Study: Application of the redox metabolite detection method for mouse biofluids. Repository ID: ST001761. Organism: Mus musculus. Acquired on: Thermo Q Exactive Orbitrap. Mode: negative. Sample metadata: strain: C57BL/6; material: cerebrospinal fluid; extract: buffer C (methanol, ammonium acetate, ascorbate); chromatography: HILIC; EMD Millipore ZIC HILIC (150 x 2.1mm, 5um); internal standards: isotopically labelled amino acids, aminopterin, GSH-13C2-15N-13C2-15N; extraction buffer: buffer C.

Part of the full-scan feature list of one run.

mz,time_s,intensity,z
366.068,633,3.5e4,-
162.960,633,3.5e4,-
165.067,633,3.3e4,-
96.985,633,3.2e4,-
318.966,633,2.9e4,-
74.994,633,2.9e4,-
135.056,633,2.5e4,-
117.056,633,2.3e4,-
98.967,633,2.0e4,-
213.143,633,2.0e4,-
232.925,633,2.0e4,-
139.077,633,1.9e4,-
201.004,635,9.2e4,-
222.915,635,4.3e4,-
188.020,635,3.9e4,-
182.010,635,3.6e4,-
206.950,635,3.3e4,-
154.087,635,2.8e4,-
157.051,635,2.6e4,-
262.907,635,2.0e4,-
204.913,635,1.9e4,-
184.968,635,1.9e4,-
258.921,636,2.6e4,-
156.943,637,8.2e4,-
122.968,637,5.9e4,-
188.939,637,5.3e4,-
140.012,637,4.8e4,-
140.978,637,4.2e4,-
154.947,637,4.2e4,-
187.098,637,3.4e4,-
250.948,637,2.3e4,-
207.139,637,2.3e4,-
155.071,637,2.3e4,-
149.061,637,2.2e4,-
328.925,637,2.2e4,-
224.916,637,2.2e4,-
248.978,637,2.1e4,-
163.077,637,2.1e4,-
159.030,637,1.8e4,-
206.031,639,3.0e4,-
